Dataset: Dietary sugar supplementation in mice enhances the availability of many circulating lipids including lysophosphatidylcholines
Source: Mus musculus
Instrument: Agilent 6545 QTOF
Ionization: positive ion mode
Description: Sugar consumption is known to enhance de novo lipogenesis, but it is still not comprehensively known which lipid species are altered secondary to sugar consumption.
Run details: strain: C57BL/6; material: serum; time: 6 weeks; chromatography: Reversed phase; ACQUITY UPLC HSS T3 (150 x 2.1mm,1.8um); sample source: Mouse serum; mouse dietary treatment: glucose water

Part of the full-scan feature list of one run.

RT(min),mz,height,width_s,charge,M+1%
11.25,723.6,5.9e2,6,-,-
11.25,748.7,4.1e2,2,-,-
11.25,362.3,5.0e2,6,-,-
11.25,858.7,3.6e2,8,-,-
11.26,224.9,3.6e2,14,-,-
11.27,638.0,4.0e2,7,-,-
11.27,440.5,4.0e2,6,-,-
11.28,401.3,6.8e2,7,-,-
11.29,660.8,6.0e2,81,-,-
11.29,892.5,3.1e2,11,-,-
11.29,368.4,4.1e2,9,-,-
11.30,748.8,4.3e2,9,-,-
11.31,946.8,3.4e2,12,-,-
11.32,340.4,1.1e3,13,-,-
11.32,992.7,8.0e2,6,1,59
11.32,505.9,6.2e2,6,-,-
11.33,505.4,1.1e3,8,-,-
11.34,214.9,3.3e2,9,-,-
11.35,440.5,8.6e2,6,-,-
11.36,571.9,3.7e2,2,-,-
11.37,704.5,3.0e2,10,-,-
11.38,336.3,8.1e2,16,-,-
11.39,816.6,4.4e2,7,-,-
11.39,880.7,2.9e2,17,-,-
11.43,804.5,3.6e2,38,-,-
11.43,858.7,3.4e2,7,-,-
11.43,748.8,2.9e2,3,-,-
11.44,483.4,7.2e2,6,-,-
11.44,440.5,7.1e2,3,-,-
11.44,483.9,5.3e2,7,-,-
11.44,549.9,3.3e2,4,-,-
11.44,527.9,3.4e2,3,-,-
11.45,836.8,4.4e2,15,-,-
11.46,948.7,9.7e2,6,1,50
11.46,412.9,3.6e2,7,-,-
11.47,440.5,9.8e2,5,-,-
11.47,660.7,5.2e2,30,-,-
11.47,1012.7,2.7e2,8,-,-
11.47,672.4,2.6e2,7,-,-
11.48,792.8,5.8e2,22,-,-
11.48,484.4,4.3e2,23,-,-
11.49,236.9,4.5e2,11,-,-
11.50,441.5,4.4e2,17,-,-
11.50,308.3,3.7e2,5,-,-
11.50,571.9,3.6e2,5,-,-
11.50,892.5,3.4e2,9,-,-
11.51,636.0,7.0e2,12,-,-
11.51,610.8,3.1e2,4,-,-
11.52,635.5,8.5e2,12,1,33
11.52,616.0,4.7e2,6,-,-
11.53,463.4,3.8e2,5,-,-
11.53,593.9,3.2e2,2,-,-
11.53,654.8,2.9e2,5,-,-
11.54,456.8,4.1e2,24,-,-
11.54,434.8,4.0e2,22,-,-
11.54,728.6,3.3e2,3,-,-
11.54,526.4,1.1e3,6,1,41
11.54,540.5,6.0e2,4,-,-
11.55,456.4,4.8e2,4,-,-
11.55,276.3,3.8e2,4,-,-
11.56,224.9,3.6e2,13,-,-
11.57,904.7,9.5e2,7,1,48
11.57,659.5,4.4e2,5,-,-
11.59,461.4,5.5e2,6,-,-
11.61,492.4,6.9e2,5,-,-
11.61,459.4,5.7e2,8,-,-
11.62,429.2,3.6e2,4,-,-
11.63,772.6,3.2e2,10,-,-
11.63,412.9,3.0e2,8,-,-
11.63,391.3,1.6e3,5,1,23
11.63,479.4,6.9e2,6,-,-
11.64,792.8,5.2e2,18,-,-
11.66,748.8,3.9e2,12,-,-
11.68,440.4,6.1e2,3,-,-
11.68,505.4,4.6e2,14,-,-
11.69,654.8,3.3e2,4,-,-
11.70,860.7,1.2e3,6,1,45
11.72,440.5,4.7e2,3,-,-
11.72,434.8,4.0e2,40,-,-
11.73,324.3,5.0e2,8,-,-
11.73,858.7,3.2e2,15,-,-
11.73,946.8,3.0e2,6,-,-
11.74,637.5,3.3e2,2,-,-
11.74,748.8,3.2e2,7,-,-
11.74,1012.7,3.0e2,8,-,-
11.75,477.4,3.5e2,5,-,-
11.76,593.4,3.9e2,10,-,-
11.78,632.8,3.7e2,5,-,-
11.78,990.7,2.9e2,3,-,-
11.79,904.7,3.4e2,10,-,-
11.80,760.5,4.6e2,17,-,-
11.82,848.5,4.0e2,55,-,-
11.83,816.6,1.1e3,8,1,50
11.83,214.9,4.1e2,6,-,-
11.84,459.4,1.0e3,6,-,-
11.84,409.3,1.0e3,5,1,30
11.84,836.8,3.9e2,22,-,-
11.84,716.4,3.3e2,6,-,-
11.85,354.3,8.8e2,5,-,-
11.85,259.2,7.9e2,5,-,-
11.85,665.0,6.8e2,8,-,-
11.85,388.3,6.6e2,6,-,-
11.85,473.4,4.9e2,9,-,-
11.85,314.2,4.2e2,3,-,-
11.85,456.8,3.6e2,5,-,-
11.87,336.3,1.0e3,10,-,-
11.87,315.2,8.4e2,6,-,-
11.87,792.8,4.2e2,17,-,-
11.87,892.5,3.1e2,7,-,-
11.88,664.5,8.8e2,11,1,38
11.88,472.4,8.5e2,7,-,-
11.88,477.4,2.9e2,5,-,-
11.88,748.8,3.3e2,7,-,-
11.89,412.9,3.4e2,7,-,-
11.90,880.7,3.2e2,4,-,-
11.91,528.4,4.2e2,9,-,-
11.91,748.8,3.5e2,2,-,-
11.91,236.9,3.1e2,7,-,-
11.92,478.4,3.1e2,7,-,-
11.93,660.8,5.6e2,67,-,-
11.93,804.5,4.4e2,37,-,-
11.94,968.8,2.9e2,5,-,-
11.97,484.4,4.0e2,8,-,-
11.98,772.6,1.1e3,7,1,56
11.98,286.9,2.6e2,4,-,-
12.01,723.6,9.2e2,6,-,-
12.01,716.4,2.8e2,5,-,-
12.02,684.6,2.8e2,7,-,-
12.04,848.5,3.4e2,21,-,-
12.05,724.6,4.0e2,6,-,-
12.05,413.3,2.5e2,3,-,-
12.06,456.8,4.3e2,25,-,-
12.07,528.4,3.7e2,28,-,-
12.07,880.7,2.7e2,3,-,-
12.07,582.4,4.2e2,5,-,-
12.07,860.7,3.4e2,9,-,-
12.07,593.4,3.4e2,11,-,-
12.07,484.4,3.0e2,5,-,-
12.09,474.4,7.7e2,7,-,-
12.09,412.9,2.9e2,3,-,-
12.11,704.5,2.5e2,3,-,-
12.12,728.6,1.1e3,6,1,39
12.12,638.8,8.6e2,104,-,-
12.12,892.5,2.8e2,3,-,-
12.13,214.9,4.1e2,5,-,-
12.14,792.7,3.2e2,3,-,-
12.17,990.7,2.9e2,5,-,-
12.17,458.4,1.2e3,6,1,28
12.17,693.5,7.4e2,12,1,41
12.17,694.0,6.5e2,10,-,-
12.17,716.4,3.5e2,11,-,-
12.18,836.8,4.3e2,18,-,-
12.19,325.3,5.0e2,5,-,-
12.22,1094.8,8.8e2,11,-,-
12.22,968.8,2.9e2,5,-,-
12.22,1094.6,7.3e2,6,-,-
12.24,286.9,3.1e2,11,-,-
12.25,236.9,2.9e2,8,-,-
12.25,876.1,2.6e2,4,-,-
12.26,412.9,3.0e2,12,-,-
12.26,527.4,2.7e2,3,-,-
12.26,1095.0,9.6e2,13,-,-
12.26,484.4,3.7e2,14,-,-
12.26,876.5,3.0e2,4,-,-
12.27,684.6,9.3e2,7,1,65
12.28,593.4,3.8e2,3,-,-
12.29,1095.4,4.6e2,8,-,-
12.31,473.2,9.5e2,6,-,-
12.31,836.8,4.2e2,3,-,-
12.32,1095.2,7.7e2,10,-,-
12.32,704.5,3.2e2,7,-,-
12.33,711.4,1.4e3,2,-,-
12.33,679.4,7.1e2,10,-,-
12.33,224.9,5.0e2,29,-,-
12.33,1095.7,2.7e2,3,-,-
12.35,615.5,2.6e2,2,-,-
12.36,680.4,7.5e2,7,1,42
12.36,646.3,4.2e2,7,-,-
12.36,902.6,7.0e2,6,1,50
12.36,565.2,6.0e2,7,-,-
12.37,1258.6,6.8e2,4,1,89
12.37,1279.6,4.7e2,4,-,-
12.37,1241.6,3.9e2,3,-,-
12.37,892.5,3.5e2,4,-,-
12.38,750.5,7.3e2,6,1,42
12.38,841.2,4.2e2,5,-,-
12.38,819.3,3.3e2,3,-,-
12.38,748.7,3.0e2,4,-,-
12.39,616.5,4.0e2,53,-,-
12.40,848.5,3.7e2,10,-,-
12.41,660.5,4.0e2,5,-,-
12.41,1095.4,3.9e2,12,-,-
12.41,712.4,3.4e2,4,-,-
12.45,936.6,2.8e2,5,-,-
12.46,640.5,9.0e2,7,1,48
12.48,723.1,6.4e2,9,-,-
12.50,462.8,1.1e3,29,-,-
12.51,716.4,3.1e2,3,-,-
12.51,733.6,4.9e2,3,-,-
12.52,484.4,2.8e2,5,-,-
